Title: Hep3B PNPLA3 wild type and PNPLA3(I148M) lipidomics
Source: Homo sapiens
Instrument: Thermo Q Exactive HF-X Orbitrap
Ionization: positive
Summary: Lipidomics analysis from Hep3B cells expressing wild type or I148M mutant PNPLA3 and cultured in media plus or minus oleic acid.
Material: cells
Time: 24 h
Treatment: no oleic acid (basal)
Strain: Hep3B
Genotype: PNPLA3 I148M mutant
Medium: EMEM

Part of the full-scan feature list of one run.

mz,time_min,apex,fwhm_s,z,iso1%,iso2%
1548.100,11.29,6.3e6,9,1,95,-
1602.073,11.29,2.5e6,9,1,152,-
506.493,11.29,2.4e6,7,1,42,-
214.401,11.32,3.0e6,4,-,-,-
734.664,11.32,1.5e6,8,-,-,-
1486.076,11.32,1.3e6,6,-,-,-
746.446,11.33,1.0e6,8,-,-,-
783.615,11.34,1.5e6,12,-,-,-
758.504,11.36,6.6e6,18,-,-,-
1627.079,11.36,4.0e6,9,1,72,72
1574.114,11.36,2.7e6,10,1,98,-
758.443,11.36,2.4e6,17,-,-,-
764.713,11.37,4.4e6,9,-,-,-
765.728,11.37,2.2e6,22,-,-,-
1619.108,11.37,2.1e6,8,1,83,55
772.779,11.37,2.1e6,7,-,-,-
760.372,11.37,2.0e6,7,-,-,-
551.503,11.39,4.1e6,8,-,-,-
1528.055,11.39,2.4e6,9,1,88,54
758.187,11.39,2.2e6,11,-,-,-
302.793,11.39,1.3e6,9,-,-,-
1791.149,11.40,5.2e6,5,1,101,55
909.546,11.40,3.7e6,7,1,60,-
341.305,11.40,1.7e6,8,-,-,-
1645.127,11.42,6.5e6,7,1,111,61
766.456,11.42,3.9e6,11,-,-,-
778.538,11.42,3.8e6,12,1,52,-
628.569,11.42,1.4e6,4,-,-,-
758.465,11.43,3.2e6,16,2,61,-
736.586,11.43,9.8e5,10,-,-,-
1550.115,11.46,8.1e6,11,1,76,43
214.404,11.46,3.0e6,5,-,-,-
1671.140,11.46,2.0e6,6,1,98,-
1558.084,11.47,1.6e6,10,1,126,81
930.606,11.49,5.3e6,6,1,81,-
653.549,11.49,3.9e6,7,1,47,-
913.580,11.49,2.2e6,5,-,-,-
802.607,11.50,1.5e6,20,-,-,-
850.560,11.50,1.2e6,8,-,-,-
1568.162,11.52,3.6e6,16,1,81,47
753.491,11.52,2.0e6,23,-,-,-
790.576,11.52,2.0e6,16,-,-,-
1520.083,11.52,1.3e6,10,-,-,-
1577.133,11.52,1.2e6,4,-,-,-
762.487,11.52,1.1e6,15,-,-,-
752.502,11.53,3.8e6,12,-,-,-
1508.074,11.53,2.7e6,17,-,-,-
758.948,11.53,1.6e6,10,-,-,-
779.191,11.53,1.4e6,11,-,-,-
1512.090,11.53,1.3e6,4,-,-,-
784.988,11.53,9.4e5,10,-,-,-
680.480,11.55,7.4e6,18,1,45,-
784.669,11.55,3.9e6,10,-,-,-
791.045,11.55,2.9e6,11,-,-,-
723.511,11.55,2.8e6,17,1,58,-
778.202,11.55,2.7e6,13,-,-,-
738.505,11.55,2.7e6,9,-,-,-
1449.069,11.55,1.9e6,9,1,59,-
784.694,11.55,1.5e6,6,-,-,-
792.061,11.55,1.3e6,32,-,-,-
816.550,11.55,1.0e6,10,-,-,-
1501.102,11.56,7.0e6,11,1,47,-
1474.085,11.56,6.3e6,11,1,96,46
1432.038,11.56,2.6e6,6,1,92,-
797.528,11.56,1.2e6,12,-,-,-
1458.053,11.58,4.4e6,8,1,89,49
784.650,11.58,3.7e6,10,-,-,-
1528.123,11.58,1.8e6,23,-,-,-
636.496,11.58,1.6e6,13,-,-,-
666.658,11.58,9.5e5,9,-,-,-
603.534,11.59,6.9e6,15,-,-,-
1530.063,11.59,1.5e6,8,-,-,-
682.486,11.59,1.2e6,14,-,-,-
703.541,11.59,8.2e5,8,-,-,-
718.593,11.61,8.0e6,12,1,24,-
807.571,11.61,7.5e6,60,-,-,-
1504.053,11.61,1.4e6,5,-,-,-
667.614,11.61,9.9e5,18,-,-,-
742.615,11.62,2.3e6,9,-,-,-
816.590,11.62,2.0e6,15,1,64,-
758.673,11.62,1.7e6,9,-,-,-
1503.108,11.62,1.7e6,11,-,-,-
1597.124,11.62,1.3e6,9,-,-,-
1510.075,11.62,1.2e6,14,-,-,-
227.070,11.62,1.1e6,55,-,-,-
564.533,11.62,9.8e5,8,-,-,-
702.535,11.62,9.7e5,20,-,-,-
1547.099,11.62,9.2e5,7,-,-,-
846.600,11.63,4.2e6,11,-,-,-
834.528,11.63,2.6e6,10,1,63,-
748.489,11.63,1.2e6,10,-,-,-
683.609,11.63,1.1e6,16,-,-,-
1484.068,11.65,6.9e6,7,1,76,50
764.529,11.65,6.3e6,25,1,42,-
1554.072,11.65,5.5e6,7,1,89,59
1527.120,11.65,4.5e6,9,-,-,-
736.659,11.65,1.6e6,8,-,-,-
1578.065,11.65,1.6e6,6,1,61,-
1505.057,11.65,1.5e6,10,-,-,-
665.656,11.65,1.5e6,16,-,-,-
